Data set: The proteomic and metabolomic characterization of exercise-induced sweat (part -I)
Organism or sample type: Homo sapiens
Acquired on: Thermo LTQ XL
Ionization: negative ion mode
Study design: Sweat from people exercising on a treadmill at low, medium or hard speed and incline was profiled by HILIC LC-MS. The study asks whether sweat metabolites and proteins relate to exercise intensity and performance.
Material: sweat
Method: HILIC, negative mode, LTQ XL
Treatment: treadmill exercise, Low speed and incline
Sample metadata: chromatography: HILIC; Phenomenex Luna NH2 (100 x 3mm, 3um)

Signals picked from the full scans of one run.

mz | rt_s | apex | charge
186.810 | 5 | 3.0e4 | -
128.960 | 6 | 3.2e4 | -
128.960 | 12 | 3.1e4 | -
186.801 | 14 | 3.4e4 | -
257.070 | 20 | 3.6e4 | -
129.056 | 22 | 2.8e4 | -
100.961 | 22 | 3.8e4 | -
137.009 | 24 | 3.0e4 | -
186.804 | 29 | 3.2e4 | -
193.054 | 29 | 2.8e4 | -
128.960 | 32 | 3.7e4 | -
309.174 | 33 | 2.5e5 | -
293.180 | 33 | 1.5e5 | -
353.202 | 33 | 5.7e4 | -
265.148 | 34 | 1.3e6 | 1
187.042 | 34 | 2.4e6 | 1
186.046 | 34 | 5.8e5 | -
325.185 | 36 | 2.1e5 | -
339.200 | 36 | 9.1e4 | -
311.169 | 36 | 3.0e5 | 1
297.154 | 37 | 1.2e5 | -
391.234 | 37 | 1.7e5 | -
329.233 | 37 | 5.7e4 | -
184.073 | 38 | 2.6e5 | -
363.203 | 38 | 1.1e5 | -
249.024 | 38 | 7.0e4 | -
138.031 | 38 | 4.9e4 | -
335.171 | 38 | 1.5e5 | -
128.960 | 38 | 2.8e4 | -
158.992 | 38 | 5.5e4 | -
112.986 | 39 | 1.3e6 | -
201.114 | 39 | 1.8e5 | -
187.098 | 39 | 1.3e5 | -
134.866 | 39 | 6.7e4 | -
132.868 | 39 | 5.2e4 | -
115.004 | 40 | 6.5e4 | -
124.984 | 40 | 6.5e4 | -
129.020 | 41 | 4.8e4 | -
146.966 | 41 | 2.7e5 | -
107.994 | 41 | 6.1e4 | -
128.960 | 41 | 2.9e4 | -
186.803 | 42 | 3.2e4 | -
100.961 | 43 | 2.4e4 | -
137.025 | 44 | 5.0e4 | -
257.070 | 44 | 2.8e4 | -
128.960 | 44 | 3.1e4 | -
216.962 | 47 | 1.1e5 | -
137.036 | 47 | 2.5e6 | 1
218.960 | 47 | 1.1e5 | -
186.822 | 48 | 3.2e4 | -
126.923 | 50 | 1.1e5 | -
124.925 | 50 | 1.0e5 | -
186.822 | 50 | 2.9e4 | -
143.035 | 50 | 2.8e4 | -
137.025 | 51 | 1.3e5 | -
186.804 | 52 | 2.9e4 | -
157.015 | 52 | 1.2e6 | 1
113.025 | 52 | 8.6e5 | 1
131.035 | 52 | 3.1e5 | -
103.004 | 52 | 1.0e5 | -
112.017 | 52 | 4.0e4 | -
129.056 | 52 | 5.9e5 | -
117.056 | 52 | 3.7e5 | -
247.042 | 53 | 3.3e4 | -
201.035 | 53 | 4.3e4 | -
193.054 | 54 | 5.1e4 | -
130.059 | 54 | 4.3e4 | -
115.041 | 54 | 8.9e5 | 1
209.067 | 54 | 2.5e5 | -
257.070 | 54 | 8.4e4 | -
163.062 | 54 | 7.1e4 | -
135.031 | 54 | 6.4e4 | -
106.041 | 54 | 4.0e5 | -
171.067 | 55 | 7.1e4 | -
199.038 | 55 | 1.3e5 | -
117.020 | 56 | 3.8e6 | 1
100.961 | 56 | 6.1e4 | -
103.040 | 60 | 1.5e5 | -
202.109 | 61 | 3.9e4 | -
128.960 | 61 | 3.2e4 | -
135.031 | 62 | 3.0e4 | -
186.803 | 64 | 2.7e4 | -
100.961 | 67 | 2.8e4 | -
137.036 | 68 | 4.7e6 | 1
183.042 | 68 | 5.0e5 | -
186.801 | 68 | 3.8e4 | -
133.014 | 69 | 4.9e4 | -
187.042 | 69 | 1.8e6 | 1
186.046 | 69 | 4.3e5 | -
188.093 | 69 | 1.1e5 | -
173.013 | 69 | 4.0e5 | -
175.010 | 69 | 1.7e5 | -
221.013 | 69 | 1.6e5 | -
247.042 | 70 | 6.0e4 | -
227.068 | 71 | 2.6e5 | -
195.811 | 71 | 1.6e5 | -
197.808 | 71 | 2.1e5 | -
199.805 | 71 | 7.8e4 | -
179.056 | 71 | 4.4e6 | 1
136.034 | 71 | 5.1e5 | -
